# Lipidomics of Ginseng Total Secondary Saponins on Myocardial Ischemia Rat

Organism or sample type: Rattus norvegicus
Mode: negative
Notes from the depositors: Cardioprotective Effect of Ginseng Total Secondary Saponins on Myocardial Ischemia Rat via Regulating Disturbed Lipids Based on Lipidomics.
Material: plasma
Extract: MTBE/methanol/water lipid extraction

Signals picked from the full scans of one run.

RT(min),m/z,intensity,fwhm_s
8.36,714.478,1.6e4,14
8.38,634.334,5.4e4,9
8.38,506.326,3.0e4,8
8.38,583.339,2.1e4,13
8.42,1047.702,1.4e4,5
8.44,526.352,8.1e4,5
8.46,999.644,3.6e4,8
8.46,959.650,9.5e3,5
8.47,478.295,4.7e4,10
8.47,957.597,2.1e4,4
8.47,524.337,1.3e4,7
8.47,546.282,1.1e4,7
8.49,616.363,1.6e4,7
8.62,554.347,2.0e5,7
8.62,622.335,1.4e4,8
8.66,592.363,5.4e4,7
8.66,608.358,1.6e4,9
8.71,552.368,5.5e4,7
8.73,599.321,2.0e4,7
8.80,596.358,3.7e4,7
8.86,580.363,1.1e4,9
8.91,740.494,4.1e4,16
8.91,853.578,2.1e4,15
8.91,908.605,1.6e4,5
8.93,713.474,3.6e4,10
8.93,826.559,1.9e4,10
8.95,568.362,1.1e6,7
8.95,1091.730,8.7e4,5
8.95,585.353,3.2e4,9
8.95,637.353,2.1e4,8
8.95,558.334,1.0e4,8
9.11,636.350,7.5e4,10
9.11,585.352,3.3e4,9
9.13,568.339,3.8e4,5
9.13,1159.716,2.6e4,7
9.13,558.334,1.9e4,8
9.13,1108.718,1.0e4,7
9.16,568.362,3.1e6,7
9.16,1091.726,5.6e5,7
9.16,508.341,1.0e5,7
9.16,723.503,4.7e4,8
9.16,637.353,2.1e4,10
9.16,545.864,1.1e4,6
9.21,1133.737,1.6e5,4
9.21,569.354,2.5e4,6
9.25,1045.685,1.3e4,6
9.26,480.310,3.0e4,5
9.28,610.372,4.0e6,13
9.28,550.352,1.0e5,9
9.28,628.366,1.0e4,5
9.28,654.399,9.2e3,15
9.31,1175.748,5.8e5,10
9.31,1175.702,1.0e5,7
9.31,610.392,2.6e4,10
9.31,610.418,1.6e4,14
9.31,587.874,1.1e4,6
9.31,610.458,9.7e3,14
9.31,610.291,9.5e3,13
9.33,610.357,4.5e4,13
9.33,610.409,1.9e4,14
9.33,610.422,1.4e4,14
9.33,610.431,1.2e4,14
9.33,610.445,9.8e3,14
9.34,610.400,2.4e4,14
9.34,610.413,1.7e4,14
9.34,610.436,1.2e4,14
9.34,610.449,9.9e3,14
9.40,594.378,3.5e4,7
9.40,611.352,1.7e4,13
9.41,678.360,1.1e5,10
9.41,600.344,3.6e4,8
9.47,627.363,3.0e4,20
9.52,554.384,1.4e4,7
9.54,713.474,5.3e4,15
9.56,473.284,1.8e4,5
9.56,724.507,1.6e4,7
9.63,892.609,2.1e4,5
9.65,582.379,8.6e4,5
9.72,624.389,8.5e4,5
9.74,882.626,9.7e3,4
9.78,868.609,1.1e4,5
9.83,723.503,1.1e5,7
9.83,836.588,5.6e4,7
9.83,853.578,4.4e4,12
9.83,826.559,3.6e4,10
9.83,715.471,1.6e4,11
9.83,610.419,1.1e4,5
9.87,740.493,7.0e4,15
10.05,712.397,1.0e4,5
10.09,596.394,4.1e4,7
10.12,638.404,5.0e4,5
10.18,622.410,1.1e4,5
10.23,741.497,3.2e4,21
10.25,723.503,7.9e4,4
10.25,713.474,6.8e4,9
10.25,826.559,5.0e4,8
10.29,533.293,1.0e4,7
10.32,465.305,1.1e5,7
10.34,712.398,2.5e4,5
10.34,758.403,1.2e4,5
10.36,776.414,6.2e4,7
10.36,766.385,3.6e4,5
10.36,730.408,1.9e4,8
10.36,540.272,1.4e4,7
10.38,793.404,1.7e4,5
10.42,853.578,4.9e4,10
10.42,465.305,2.9e4,4
10.43,723.503,9.4e4,5
10.43,836.588,5.4e4,7
10.43,827.563,2.2e4,8
10.43,828.555,1.4e4,7
10.43,563.506,1.0e4,4
10.47,740.493,8.6e4,20
10.52,714.413,1.1e5,5
10.52,996.672,1.2e4,3
10.54,750.390,1.2e5,5
10.54,760.419,1.0e5,5
10.54,777.409,6.2e4,4
10.54,536.342,1.5e4,5
10.56,828.407,1.6e4,4
10.62,744.423,7.8e5,5
10.62,734.394,4.2e5,5
10.62,698.418,4.1e5,5
10.62,761.414,1.1e5,7
10.62,783.435,1.9e4,7
10.62,508.283,1.1e4,5
10.63,812.412,5.0e4,7
10.76,551.360,3.7e4,5
10.83,624.425,2.9e4,7
10.89,650.441,2.5e4,7
11.00,740.493,8.0e4,12
11.00,713.474,5.8e4,12
11.00,853.578,3.8e4,10
11.00,826.559,3.4e4,11
11.13,621.402,1.2e4,4
11.25,780.504,1.0e4,9
11.31,862.487,1.0e4,5
11.31,879.478,9.8e3,4
11.31,714.413,9.8e3,5
11.33,579.391,3.7e5,4
11.33,647.379,1.6e4,5
11.38,605.407,1.4e4,7
11.44,652.457,4.1e4,5
11.47,678.473,9.8e3,5
11.60,564.345,2.7e4,4
11.67,761.546,1.2e4,4
11.75,719.535,3.3e4,4
11.75,574.452,1.5e4,5
11.75,709.506,1.4e4,3
11.75,828.571,1.1e4,14
11.75,724.507,1.1e4,16
11.76,830.499,3.9e4,4
11.76,531.351,3.1e4,5
11.76,738.509,2.4e4,4
11.76,768.496,2.1e4,5
11.76,855.504,1.6e4,5
11.76,618.478,9.3e3,5
11.78,607.422,4.5e5,4
11.78,675.410,3.4e4,4
11.78,857.520,3.1e4,4
11.78,939.644,3.0e4,8
11.78,725.434,2.5e4,5
11.78,819.567,2.3e4,4
11.78,752.454,1.6e4,5
11.78,714.509,1.5e4,4
11.78,665.381,1.3e4,5
11.78,629.404,9.8e3,3
11.80,745.551,2.3e5,5
11.80,740.493,1.8e5,15
11.80,853.578,1.2e5,11
11.80,735.522,6.4e4,4
11.80,764.524,1.6e4,4
11.80,843.504,1.4e4,4
11.80,966.664,1.1e4,9
11.80,685.530,9.9e3,5
11.82,826.559,1.8e5,11
11.82,813.539,2.1e4,7
11.82,762.541,1.7e4,5
11.84,713.474,2.0e5,15
11.84,600.391,1.5e4,17
11.84,837.592,1.4e4,16
11.84,627.409,1.2e4,19
11.87,881.520,5.0e4,5
11.87,898.562,4.4e4,7
11.89,848.546,2.9e4,8
11.93,798.531,2.8e4,4
11.93,771.567,9.7e3,5
11.96,774.530,4.7e4,5
11.96,733.551,4.0e4,5
11.98,857.518,7.7e5,5
11.98,874.560,3.3e5,5
11.98,925.507,3.0e4,4
11.98,428.759,2.5e4,5
11.98,942.549,1.3e4,7
11.98,437.280,1.2e4,5
11.98,836.545,1.2e4,5
11.98,900.577,1.1e4,7
11.98,864.533,9.4e3,5
12.02,833.519,2.1e5,5
12.02,824.545,1.1e5,8
12.02,732.483,2.3e4,7
12.02,901.507,1.1e4,4
12.04,800.546,1.7e5,7
12.05,883.535,2.3e5,7
12.05,918.550,3.3e4,5
12.05,763.562,1.3e4,5
12.05,868.534,9.8e3,7
12.07,758.499,3.2e4,5
12.09,719.488,1.3e5,5
12.09,859.535,1.2e5,5
12.09,413.280,1.9e4,5
12.11,826.560,6.9e5,4
12.11,762.530,1.0e5,5
12.11,812.545,4.3e4,5
12.11,894.549,2.5e4,5
12.11,816.532,1.6e4,4
12.11,843.553,1.2e4,4
12.13,871.535,2.9e5,4
12.13,745.504,5.5e4,5
12.15,909.551,2.2e5,5
12.15,876.577,3.5e4,10
12.16,850.560,2.0e6,4
12.16,425.280,5.6e4,4
12.16,788.546,4.3e4,5
12.16,796.514,4.1e4,5
12.16,840.532,2.5e4,5
12.16,815.554,2.2e4,5
12.16,867.552,1.9e4,4
12.16,425.286,1.6e4,3
12.16,919.553,1.5e4,4
12.16,737.537,1.3e4,4
12.16,764.557,1.0e4,4
12.18,747.566,1.5e6,5
12.18,687.545,2.8e4,5
12.20,885.549,3.5e6,4
12.20,442.775,1.0e5,3
12.20,835.535,3.2e4,6
12.21,861.550,9.2e4,5
12.23,877.580,1.9e4,11
12.23,747.364,1.8e4,10
12.24,747.213,1.1e4,6
12.24,747.822,1.0e4,10
12.24,747.227,1.0e4,12
12.24,747.091,9.3e3,10
12.27,747.517,8.9e6,10
12.27,773.581,2.1e4,4
12.27,748.593,2.0e4,7
12.27,748.646,1.2e4,8
12.27,747.767,1.2e4,15
12.27,747.245,1.2e4,6
12.27,748.633,1.0e4,11
12.27,747.744,1.0e4,11
12.27,747.808,1.0e4,8
12.29,760.479,2.3e4,17
12.29,747.740,1.2e4,10
12.29,747.256,1.1e4,6
12.29,760.567,9.1e3,17
12.31,826.560,1.2e6,5
12.31,413.280,3.4e4,5
12.31,766.539,2.5e4,4
12.31,776.544,2.2e4,6
12.31,747.271,1.1e4,8
12.31,748.619,9.2e3,10
12.32,763.522,3.1e4,17
12.32,749.506,9.2e3,7
12.35,852.576,1.4e5,9
12.37,802.559,2.1e6,6
12.37,401.280,8.5e4,5
12.37,792.532,1.5e4,6
12.37,742.540,1.4e4,5
12.37,870.548,1.0e4,6
12.40,747.468,2.2e4,8
12.41,761.582,3.3e4,5
12.41,673.482,1.5e4,11
12.41,764.544,1.2e4,5
12.41,747.393,1.1e4,5
12.41,761.480,9.8e3,8
12.43,760.513,1.6e6,17
12.43,828.577,3.9e5,8
12.43,414.288,9.9e3,7
12.45,764.524,9.4e3,7
12.45,746.515,9.2e3,6
12.46,786.530,5.6e4,6
12.46,815.506,3.0e4,8
12.46,782.496,1.2e4,6
12.48,887.566,1.0e5,14
12.48,840.576,9.7e4,6
12.48,810.566,4.7e4,4
12.48,790.561,2.6e4,5
12.48,911.567,1.4e4,7
12.48,772.529,1.0e4,6
12.49,812.581,1.7e5,6
12.49,773.533,1.4e4,9
12.49,836.584,1.1e4,17
12.51,878.591,1.6e6,5
12.51,439.296,5.3e4,5
12.51,439.302,1.5e4,4
12.53,816.576,1.2e5,6
12.53,946.580,3.2e4,6
12.53,868.564,2.4e4,6
12.53,904.608,2.0e4,5
12.53,895.583,1.6e4,5
12.53,899.566,9.5e3,8
12.54,838.597,1.5e5,6
12.54,774.529,1.8e4,6
12.54,786.566,1.6e4,6
12.56,788.582,4.1e4,5
12.56,740.493,1.8e4,9
12.56,864.613,1.4e4,6
12.58,778.560,7.2e5,4
12.58,775.597,3.6e5,4
12.58,752.524,5.6e4,5
12.58,913.583,5.2e4,5
12.58,713.475,3.9e4,8
12.58,702.509,3.3e4,4
12.58,722.514,3.2e4,5
12.58,842.593,2.0e4,5
12.58,846.547,1.9e4,3
12.59,801.614,2.7e4,5
12.59,794.548,1.6e4,4
12.59,790.540,1.4e4,4
12.59,761.535,1.2e4,7
12.61,804.576,6.9e5,6
12.61,880.608,2.8e5,4
12.61,402.288,2.3e4,6
12.61,872.564,2.1e4,5
12.61,440.304,9.7e3,4
12.63,922.581,4.1e4,6
12.63,827.630,1.4e4,7
12.63,744.556,1.1e4,6
12.64,854.591,4.9e6,6
12.64,427.296,1.4e5,6
12.64,844.564,4.7e4,6
12.64,427.301,4.1e4,7
12.64,879.580,3.4e4,4
12.64,871.583,2.5e4,7
12.64,854.383,9.2e3,4
12.66,794.572,2.4e4,7
12.69,690.509,1.5e5,5
12.69,831.575,3.9e4,5
12.69,853.645,2.6e4,7
12.71,830.591,3.0e6,5
12.71,415.296,8.5e4,6
12.71,898.580,3.5e4,6
12.71,820.564,3.1e4,4
12.71,415.301,2.4e4,4
12.71,847.582,1.3e4,5
12.71,831.642,9.4e3,5
12.73,770.571,2.7e4,5
12.74,749.535,9.6e3,6
12.76,818.555,1.2e4,7
12.77,856.608,1.7e5,13
12.77,766.539,4.2e4,6
12.79,868.608,2.8e4,9
12.79,786.566,2.5e4,8
12.79,774.544,9.5e3,7
12.81,716.523,7.1e6,9
12.81,775.549,2.3e4,6
12.81,716.787,9.2e3,7
12.81,716.749,9.1e3,8
12.84,742.539,6.9e4,6
12.85,790.597,7.0e4,5
12.85,840.613,3.2e4,7
12.85,764.582,2.2e4,7
12.87,844.608,7.0e4,6
12.87,882.624,6.4e4,10
12.87,776.561,1.8e4,5
12.87,779.520,1.7e4,8
12.87,841.645,1.1e4,6
12.87,800.485,9.6e3,7
12.89,784.512,1.1e5,7
12.89,740.493,5.4e4,9
12.89,818.592,1.3e4,9
12.90,760.514,5.1e4,28
12.90,816.613,2.0e4,5
12.92,806.592,4.3e5,4
12.92,750.545,1.1e5,5
12.92,874.580,1.5e4,3
12.92,870.625,1.4e4,6
12.92,778.577,1.1e4,6
12.92,796.564,1.0e4,3
12.94,700.530,9.3e3,5
12.95,832.607,1.4e6,5
12.95,900.596,4.3e4,7
12.95,822.579,3.0e4,7
12.95,752.562,1.8e4,6
12.95,908.640,1.3e4,6
12.95,416.309,1.2e4,5
12.97,803.629,1.1e5,6
12.97,416.304,4.3e4,6
12.97,849.598,1.9e4,7
12.97,877.217,1.7e4,4
12.97,772.587,1.2e4,6
12.99,858.623,1.9e5,7
12.99,978.683,3.8e4,6
12.99,726.545,2.7e4,5
12.99,795.640,1.9e4,6
13.00,855.659,1.4e6,6
13.00,829.644,3.3e5,8
13.00,923.648,5.2e4,7
